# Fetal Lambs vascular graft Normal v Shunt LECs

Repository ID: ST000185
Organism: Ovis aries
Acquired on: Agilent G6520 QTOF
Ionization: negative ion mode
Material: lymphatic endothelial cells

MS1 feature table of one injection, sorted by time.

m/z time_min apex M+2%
878.998 10.53 1.8e3 -
198.976 10.53 1.6e3 -
608.990 10.55 2.4e3 -
676.973 10.55 2.3e3 -
553.025 10.55 2.1e3 -
754.978 10.55 2.0e3 -
364.981 10.55 1.8e3 -
772.982 10.55 1.7e3 -
662.958 10.55 1.5e3 -
879.016 10.57 2.4e3 -
850.981 10.57 2.1e3 -
553.019 10.57 1.7e3 -
1028.963 10.57 1.5e3 -
1134.983 10.58 2.2e3 -
594.972 10.58 2.0e3 -
946.981 10.58 1.8e3 -
960.989 10.58 1.6e3 -
932.966 10.58 1.6e3 -
471.023 10.60 2.4e3 -
889.983 10.60 2.1e3 -
668.967 10.60 1.8e3 -
971.986 10.60 1.7e3 -
740.961 10.60 1.7e3 -
1144.951 10.60 1.5e3 -
769.000 10.62 3.6e3 -
207.068 10.62 3.3e3 -
884.950 10.62 2.3e3 -
1067.002 10.62 2.3e3 -
702.997 10.62 1.5e3 -
1052.990 10.63 3.4e3 -
758.962 10.63 1.8e3 -
876.973 10.63 1.5e3 -
1028.975 10.63 1.5e3 -
389.028 10.65 2.8e3 -
970.989 10.67 4.8e3 -
217.005 10.68 2.4e3 -
818.945 10.68 1.7e3 -
207.007 10.70 1.8e3 -
176.986 10.70 1.7e3 -
221.023 10.72 4.1e3 -
608.984 10.72 2.0e3 -
1040.010 10.72 1.8e3 -
485.009 10.72 1.5e3 -
854.943 10.72 1.5e3 -
783.016 10.73 5.9e3 -
276.994 10.73 5.6e3 -
865.005 10.73 3.0e3 -
716.032 10.73 2.8e3 -
856.953 10.73 2.1e3 -
1120.967 10.73 1.9e3 -
831.949 10.73 1.6e3 -
169.011 10.73 1.5e3 -
922.937 10.73 1.5e3 -
552.036 10.75 4.9e3 -
577.002 10.75 3.5e3 -
1038.973 10.75 3.1e3 -
248.994 10.75 2.5e3 -
643.984 10.75 2.1e3 -
706.966 10.75 2.0e3 -
736.945 10.75 2.0e3 -
836.974 10.75 1.8e3 -
772.966 10.75 1.8e3 -
217.079 10.75 1.6e3 -
809.945 10.75 1.6e3 -
1028.953 10.75 1.5e3 -
908.939 10.75 1.5e3 -
710.968 10.77 5.5e3 -
792.971 10.77 4.9e3 -
797.033 10.77 4.7e3 -
912.952 10.77 4.4e3 -
874.971 10.77 4.1e3 -
672.987 10.77 3.0e3 -
807.986 10.77 3.0e3 -
734.938 10.77 2.7e3 -
942.963 10.77 2.5e3 -
1008.967 10.77 2.2e3 -
60.017 10.77 1.9e3 -
553.029 10.77 1.9e3 -
780.002 10.77 1.8e3 -
840.957 10.77 1.6e3 -
760.945 10.77 1.6e3 -
985.004 10.78 3.8e3 -
860.981 10.78 3.0e3 -
657.998 10.78 2.4e3 -
493.993 10.78 2.3e3 -
1024.952 10.78 2.0e3 -
1048.937 10.78 1.9e3 -
697.986 10.78 1.7e3 -
176.046 10.78 1.6e3 -
635.019 10.78 1.5e3 -
591.010 10.80 4.4e3 -
844.964 10.80 3.9e3 76
926.965 10.80 3.3e3 56
292.013 10.80 2.2e3 -
1076.953 10.80 2.1e3 -
1062.938 10.80 1.9e3 -
1106.954 10.80 1.7e3 -
778.981 10.82 4.9e3 -
764.973 10.82 4.8e3 -
903.003 10.82 4.7e3 -
821.992 10.82 2.2e3 -
828.951 10.82 1.6e3 -
255.233 10.83 5.8e3 -
628.967 10.83 4.9e3 -
860.974 10.83 3.4e3 -
898.939 10.83 3.3e3 -
994.953 10.83 3.3e3 -
913.950 10.83 1.6e3 -
354.962 10.83 1.5e3 -
847.967 10.83 1.5e3 -
978.957 10.85 1.8e3 -
749.949 10.85 1.7e3 -
692.938 10.85 1.7e3 -
903.987 10.85 1.6e3 -
1144.935 10.87 1.6e3 -
836.958 10.87 1.5e3 -
207.010 10.87 1.5e3 -
850.990 10.88 2.0e3 -
1018.916 10.88 2.0e3 -
562.988 10.88 1.9e3 -
171.137 10.88 1.8e3 -
683.974 10.88 1.7e3 -
857.948 10.88 1.7e3 -
908.929 10.88 1.5e3 -
866.979 10.88 1.5e3 -
830.949 10.90 5.0e3 -
668.962 10.90 3.9e3 -
411.991 10.90 2.4e3 -
832.958 10.90 2.3e3 -
772.952 10.90 1.5e3 -
740.972 10.90 1.5e3 -
1072.921 10.90 1.5e3 -
884.945 10.92 3.3e3 -
1034.952 10.92 1.8e3 -
1158.942 10.92 1.5e3 -
762.961 10.93 4.5e3 -
736.951 10.93 2.2e3 -
878.998 10.93 1.6e3 -
1006.939 10.93 1.5e3 -
672.993 10.97 2.4e3 -
922.922 10.97 2.2e3 -
1018.933 10.97 1.7e3 -
608.975 10.97 1.5e3 -
871.948 10.97 1.5e3 -
680.958 10.98 4.5e3 -
143.021 10.98 3.6e3 -
952.940 10.98 2.4e3 -
1058.914 10.98 1.6e3 -
329.987 10.98 1.5e3 -
750.961 11.00 3.2e3 -
217.013 11.00 2.1e3 -
765.984 11.00 2.0e3 -
818.949 11.00 1.9e3 -
1076.948 11.02 1.9e3 -
716.041 11.02 1.8e3 -
990.917 11.02 1.8e3 -
254.899 11.02 1.5e3 -
570.932 11.02 1.5e3 -
292.009 11.03 2.2e3 -
1004.911 11.03 1.8e3 -
434.947 11.03 1.7e3 -
950.929 11.03 1.7e3 -
802.944 11.05 3.9e3 -
292.012 11.05 1.8e3 -
789.947 11.07 1.7e3 -
280.975 11.07 1.5e3 -
962.913 11.08 1.7e3 -
818.945 11.10 1.8e3 -
754.967 11.10 1.6e3 -
870.938 11.12 3.4e3 -
856.942 11.12 2.7e3 -
601.972 11.12 1.5e3 -
615.985 11.12 1.5e3 -
748.947 11.13 5.4e3 -
938.940 11.13 1.9e3 -
734.934 11.15 3.9e3 -
658.980 11.15 1.9e3 -
739.990 11.17 1.8e3 -
976.908 11.17 1.7e3 -
816.936 11.18 3.7e3 -
840.908 11.18 2.3e3 -
924.936 11.18 2.0e3 -
681.955 11.18 1.8e3 -
561.985 11.18 1.8e3 -
826.916 11.18 1.8e3 -
235.004 11.18 1.7e3 -
842.937 11.20 2.2e3 -
329.986 11.20 1.5e3 -
682.972 11.22 5.6e3 -
620.015 11.22 1.7e3 -
787.919 11.23 1.8e3 -
744.931 11.23 1.6e3 -
640.953 11.23 1.5e3 -
936.921 11.25 2.2e3 -
1040.036 11.25 1.7e3 -
252.903 11.25 1.6e3 -
732.921 11.25 1.5e3 -
725.974 11.25 1.5e3 -
896.917 11.27 1.5e3 -
856.928 11.28 2.5e3 -
654.954 11.28 2.4e3 -
411.988 11.28 2.2e3 -
758.909 11.28 1.8e3 -
428.018 11.28 1.7e3 -
722.949 11.28 1.7e3 -
720.942 11.30 3.5e3 -
480.989 11.30 2.9e3 -
922.907 11.30 2.1e3 -
667.948 11.30 1.9e3 -
634.013 11.32 1.9e3 -
868.927 11.32 1.9e3 -
826.916 11.32 1.6e3 -
760.926 11.33 2.1e3 -
962.893 11.33 1.6e3 -
798.901 11.33 1.5e3 -
828.928 11.35 1.7e3 -
984.975 11.35 1.5e3 -
902.986 11.37 2.1e3 -
300.958 11.38 2.7e3 -
746.916 11.38 1.8e3 -
143.107 11.38 1.7e3 -
194.989 11.40 2.4e3 -
634.034 11.40 1.6e3 -
881.020 11.40 1.6e3 -
546.964 11.42 4.7e3 -
788.936 11.42 3.8e3 -
908.899 11.42 2.1e3 -
224.022 11.42 2.0e3 -
640.945 11.42 1.8e3 -
880.897 11.42 1.6e3 -
666.943 11.43 5.7e3 -
464.962 11.43 3.9e3 -
652.930 11.43 3.6e3 -
398.986 11.43 2.9e3 -
504.962 11.43 2.5e3 -
239.117 11.43 2.2e3 -
840.899 11.43 2.1e3 -
165.040 11.43 1.6e3 -
586.959 11.45 3.8e3 -
692.927 11.45 2.5e3 -
894.898 11.45 2.1e3 -
225.100 11.47 5.2e3 -
221.019 11.47 3.8e3 -
706.948 11.47 3.6e3 -
248.990 11.47 3.3e3 -
772.913 11.47 2.4e3 -
854.919 11.47 2.3e3 -
604.992 11.47 2.1e3 -
382.960 11.48 4.4e3 -
195.050 11.48 3.4e3 -
572.944 11.48 2.2e3 -
826.903 11.48 2.1e3 -
758.905 11.48 2.1e3 -
259.119 11.48 1.6e3 -
798.893 11.50 1.6e3 -
598.953 11.52 5.2e3 -
570.927 11.52 3.1e3 -
504.953 11.52 3.1e3 -
704.916 11.52 2.6e3 -
316.983 11.52 2.3e3 -
676.893 11.52 2.3e3 -
812.897 11.52 2.1e3 -
610.922 11.52 2.0e3 -
678.910 11.52 1.6e3 -
516.950 11.53 5.6e3 -
584.938 11.53 5.5e3 -
556.941 11.53 4.1e3 -
622.912 11.53 3.7e3 -
690.901 11.53 3.1e3 -
744.906 11.53 2.5e3 -
796.868 11.53 1.7e3 -
786.918 11.53 1.7e3 -
768.871 11.53 1.6e3 -
502.935 11.55 4.9e3 -
638.940 11.55 3.9e3 -
608.900 11.55 3.3e3 -
422.949 11.55 2.9e3 -
662.905 11.55 2.6e3 -
730.898 11.55 2.4e3 -
218.949 11.55 2.2e3 -
728.876 11.55 1.5e3 -
624.930 11.57 3.8e3 -
248.985 11.57 3.6e3 -
580.902 11.57 2.5e3 -
648.891 11.57 2.4e3 -
528.914 11.57 2.1e3 -
762.930 11.57 1.9e3 -
716.896 11.57 1.6e3 -
512.886 11.57 1.5e3 -
256.921 11.58 3.8e3 -
594.889 11.58 2.1e3 -
646.883 11.58 1.8e3 -
406.924 11.58 1.8e3 -
706.956 11.60 2.0e3 -
218.985 11.60 1.5e3 -
420.933 11.62 5.2e3 -
714.869 11.62 1.8e3 -
402.790 11.62 1.5e3 -
866.007 11.63 3.6e3 -
996.015 11.63 1.8e3 -
686.878 11.63 1.8e3 -
300.962 11.65 3.3e3 -
221.017 11.65 3.1e3 -
504.961 11.65 2.5e3 -
276.007 11.67 2.0e3 -
737.851 11.67 1.5e3 -
315.077 11.67 1.5e3 -
464.983 11.68 2.4e3 -
454.028 11.68 2.2e3 -
505.981 11.68 2.0e3 -
601.987 11.68 1.9e3 -
649.916 11.68 1.8e3 -
567.920 11.68 1.8e3 -
254.900 11.70 2.3e3 -
414.036 11.70 2.2e3 -
803.822 11.70 1.8e3 -
536.030 11.70 1.5e3 -
308.098 11.72 2.9e3 -
611.939 11.72 2.2e3 -
559.993 11.72 2.1e3 -
318.018 11.72 2.1e3 -
676.923 11.72 1.8e3 -
632.870 11.72 1.7e3 -
625.953 11.72 1.7e3 -
195.084 11.73 4.0e3 -
414.032 11.73 2.5e3 -
635.906 11.73 1.7e3 -
693.948 11.73 1.5e3 -
546.972 11.75 1.8e3 -
543.958 11.75 1.8e3 -
716.911 11.75 1.6e3 -
707.950 11.75 1.5e3 -
498.904 11.77 1.9e3 -
446.912 11.77 1.5e3 -
632.869 11.80 2.0e3 -
402.794 11.80 1.8e3 -
730.890 11.82 1.7e3 -
354.960 11.83 5.8e3 -
526.898 11.83 3.1e3 -
744.906 11.83 1.9e3 -
542.927 11.85 3.7e3 -
504.954 11.85 2.4e3 -
566.889 11.85 2.1e3 -
398.983 11.85 1.8e3 -
340.953 11.85 1.7e3 -
596.902 11.85 1.6e3 -
610.926 11.85 1.6e3 -
190.955 11.87 3.1e3 -
329.987 11.87 2.6e3 -
398.796 11.87 1.9e3 -
256.923 11.88 4.3e3 -
255.108 11.88 3.7e3 -
444.894 11.88 2.8e3 -
570.930 11.88 2.4e3 -
176.053 11.88 2.0e3 -
996.010 11.88 2.0e3 -
173.005 11.88 1.7e3 -
686.868 11.88 1.7e3 -
460.924 11.90 3.6e3 -
241.092 11.90 2.7e3 -
464.970 11.90 2.2e3 -
546.963 11.90 2.0e3 -
604.867 11.90 1.8e3 -
484.886 11.92 2.0e3 -
512.889 11.92 1.5e3 -
272.958 11.93 5.2e3 -
338.930 11.93 4.7e3 -
540.911 11.93 3.4e3 -
195.084 11.93 3.4e3 -
564.874 11.93 2.7e3 -
488.924 11.93 2.6e3 -
207.002 11.93 2.1e3 -
646.874 11.93 1.9e3 -
446.912 11.93 1.6e3 -
680.943 11.95 2.4e3 -
128.004 11.95 2.0e3 -
300.966 11.97 2.9e3 -
178.059 11.97 2.0e3 -
720.928 11.97 1.5e3 -
340.948 11.98 1.8e3 -
218.948 11.98 1.7e3 -
218.982 12.00 1.5e3 -
474.938 12.02 4.1e3 -
248.984 12.02 3.8e3 -
99.006 12.02 2.3e3 -
550.861 12.02 2.2e3 -
247.984 12.03 1.8e3 -
207.006 12.05 2.4e3 -
406.921 12.05 2.2e3 -
402.789 12.07 1.9e3 -
546.968 12.08 1.8e3 -
519.988 12.08 1.5e3 -
242.966 12.12 2.1e3 -
560.977 12.13 3.1e3 -
378.921 12.13 2.9e3 -
193.032 12.13 2.7e3 -
482.871 12.13 2.7e3 -
362.891 12.13 2.4e3 -
570.938 12.13 2.0e3 -
604.872 12.13 1.6e3 -
